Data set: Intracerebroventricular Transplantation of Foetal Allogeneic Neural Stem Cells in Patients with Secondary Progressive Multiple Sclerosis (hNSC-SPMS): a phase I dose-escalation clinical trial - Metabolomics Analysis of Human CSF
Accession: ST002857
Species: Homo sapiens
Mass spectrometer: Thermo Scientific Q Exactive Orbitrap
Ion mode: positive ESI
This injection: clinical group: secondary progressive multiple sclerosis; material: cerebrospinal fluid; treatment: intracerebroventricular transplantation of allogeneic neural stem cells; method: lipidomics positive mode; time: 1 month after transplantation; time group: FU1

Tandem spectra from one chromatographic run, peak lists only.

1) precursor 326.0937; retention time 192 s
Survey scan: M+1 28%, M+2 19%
strong (>30%): 261.031
medium (5-30%): 99.880 113.957 261.065

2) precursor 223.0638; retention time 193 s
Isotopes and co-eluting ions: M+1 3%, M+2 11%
strong (>30%): 223.063
medium (5-30%): 57.646 68.352 70.123 71.194 79.835 88.145 131.427 174.946 207.033

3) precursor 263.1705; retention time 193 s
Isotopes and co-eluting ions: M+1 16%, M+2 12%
strong (>30%): 119.019 137.030 161.066 179.076
medium (5-30%): 101.009 161.040 179.052

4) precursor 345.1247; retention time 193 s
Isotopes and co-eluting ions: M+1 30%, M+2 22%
strong (>30%): 261.030
medium (5-30%): 158.348
weak (<5%): 63.678 65.673 102.747 158.781 171.768

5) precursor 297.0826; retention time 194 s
strong (>30%): 281.052 283.030
medium (5-30%): 73.047 78.034 91.058 106.910 112.909 225.042 256.264 266.999 272.972

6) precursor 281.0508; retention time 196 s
strong (>30%): 122.977 129.158 165.088 184.794 258.309 259.995 266.024

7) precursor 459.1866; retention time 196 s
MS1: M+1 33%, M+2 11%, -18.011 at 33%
strong (>30%): 51.879 53.632 61.685 386.410 417.172

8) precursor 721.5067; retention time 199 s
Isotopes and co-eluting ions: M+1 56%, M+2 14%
strong (>30%): 59.061 113.962 173.151 333.122 632.693

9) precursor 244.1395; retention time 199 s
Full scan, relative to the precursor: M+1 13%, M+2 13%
strong (>30%): 119.019 137.030 142.035 160.045 161.066 179.076
medium (5-30%): 101.009 161.040 184.082
weak (<5%): 179.052

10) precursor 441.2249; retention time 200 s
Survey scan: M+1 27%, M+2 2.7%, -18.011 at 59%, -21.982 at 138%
strong (>30%): 52.963 89.919 96.015 201.163 207.117 293.364 441.222

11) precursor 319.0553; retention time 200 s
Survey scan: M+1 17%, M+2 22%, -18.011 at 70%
strong (>30%): 52.886 53.647 74.082 88.514 237.863

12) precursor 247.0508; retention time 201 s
strong (>30%): 104.993 111.855 121.994 124.087 140.004 164.015 164.042 182.026 182.051 205.988 244.105

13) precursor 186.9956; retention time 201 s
strong (>30%): 104.993 121.993 140.004
medium (5-30%): 51.066 97.954 163.977

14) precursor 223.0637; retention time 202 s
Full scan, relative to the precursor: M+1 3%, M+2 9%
strong (>30%): 223.064
medium (5-30%): 50.042 50.055 91.058 156.910 195.003 207.032

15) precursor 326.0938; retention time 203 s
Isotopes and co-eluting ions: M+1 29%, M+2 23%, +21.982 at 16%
strong (>30%): 261.031
medium (5-30%): 60.198 79.092 87.575 96.887 110.305 145.194 192.664 212.392

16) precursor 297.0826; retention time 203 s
strong (>30%): 283.030
medium (5-30%): 91.058 225.043 245.284 256.264 266.999 281.052

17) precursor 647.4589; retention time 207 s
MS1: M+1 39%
strong (>30%): 67.895 93.063 99.883 100.860 113.142 142.067 204.057 245.142 279.232 279.269 624.846

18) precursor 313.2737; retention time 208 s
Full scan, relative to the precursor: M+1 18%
strong (>30%): 71.044 111.003 112.077 125.830 127.137 226.775

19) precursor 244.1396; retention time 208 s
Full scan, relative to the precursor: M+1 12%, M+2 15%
strong (>30%): 119.019 137.029 142.035 160.045 161.066 179.076
medium (5-30%): 101.009 161.041 179.053 184.082
weak (<5%): 199.979

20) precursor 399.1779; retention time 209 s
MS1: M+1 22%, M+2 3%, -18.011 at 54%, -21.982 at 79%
strong (>30%): 72.136 75.157 80.793 97.436 144.191 168.280 176.701 297.402 316.703 399.176

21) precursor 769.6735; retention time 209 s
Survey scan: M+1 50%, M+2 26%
strong (>30%): 128.110 181.034 261.301 302.007 407.112 556.578

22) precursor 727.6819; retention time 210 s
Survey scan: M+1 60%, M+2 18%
strong (>30%): 52.903 106.935 169.837 171.014 198.957 255.731 434.049 634.732

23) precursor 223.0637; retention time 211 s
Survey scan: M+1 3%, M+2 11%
strong (>30%): 223.064
medium (5-30%): 102.132 138.989 153.808 154.158 207.032

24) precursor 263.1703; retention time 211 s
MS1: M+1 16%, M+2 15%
strong (>30%): 119.019 137.030 161.040 161.066 179.076
medium (5-30%): 101.009 179.052
weak (<5%): 137.971 198.029 203.114

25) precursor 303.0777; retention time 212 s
strong (>30%): 59.926 66.178 67.520 77.627 80.175 105.058 113.320

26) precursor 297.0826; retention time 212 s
strong (>30%): 91.058 256.263 281.051 283.030
medium (5-30%): 73.107 114.009 150.934 163.929 170.012 225.043 266.998

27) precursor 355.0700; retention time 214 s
strong (>30%): 91.058 285.010
medium (5-30%): 73.048 302.331 326.117 355.068

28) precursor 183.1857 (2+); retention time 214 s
strong (>30%): 183.185
medium (5-30%): 57.071 71.086 86.097 100.113 160.045 178.056
weak (<5%): 84.081 117.696 142.035 150.590 175.293 198.414

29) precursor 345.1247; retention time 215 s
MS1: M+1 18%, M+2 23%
strong (>30%): 261.029 285.298
medium (5-30%): 170.804 265.197

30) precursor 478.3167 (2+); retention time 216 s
strong (>30%): 135.080 209.117
medium (5-30%): 56.052 67.671 69.792 70.376 82.951 84.448 88.113 130.605 251.163 402.088

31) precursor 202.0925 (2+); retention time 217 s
strong (>30%): 160.045 178.056
medium (5-30%): 78.750 84.512 86.516 119.019 136.045 137.030 142.035 161.470 198.741
weak (<5%): 69.696 78.683 79.844 87.892

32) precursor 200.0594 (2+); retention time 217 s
strong (>30%): 98.976 116.986 134.997 153.007
medium (5-30%): 58.396 72.881 74.501 77.782 79.586 107.262 140.954 147.145 153.967 158.013 176.983 216.992

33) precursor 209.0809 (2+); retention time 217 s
strong (>30%): 135.080
medium (5-30%): 107.049 149.023 167.055

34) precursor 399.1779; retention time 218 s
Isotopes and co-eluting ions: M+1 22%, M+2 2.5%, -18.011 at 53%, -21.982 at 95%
strong (>30%): 399.175
medium (5-30%): 62.009 124.163 215.125

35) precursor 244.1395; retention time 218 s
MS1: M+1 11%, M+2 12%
strong (>30%): 119.019 137.029 142.035 161.065 179.076
medium (5-30%): 88.124 93.929 101.009 142.993 160.045 167.898

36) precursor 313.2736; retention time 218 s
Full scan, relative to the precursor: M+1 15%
strong (>30%): 59.070 138.052 218.980 222.251 306.947 313.271

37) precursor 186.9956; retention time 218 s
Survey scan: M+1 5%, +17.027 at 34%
strong (>30%): 104.993 163.977
medium (5-30%): 66.053 94.981 103.139 112.998 163.019 181.988

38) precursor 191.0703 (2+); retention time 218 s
strong (>30%): 149.023
medium (5-30%): 135.080 167.055

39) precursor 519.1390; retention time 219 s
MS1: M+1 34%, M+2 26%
strong (>30%): 50.025 119.865 127.989 167.055 268.188 299.060 472.814

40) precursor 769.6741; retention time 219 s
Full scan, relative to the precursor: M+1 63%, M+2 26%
strong (>30%): 79.925 213.007 373.125 513.374
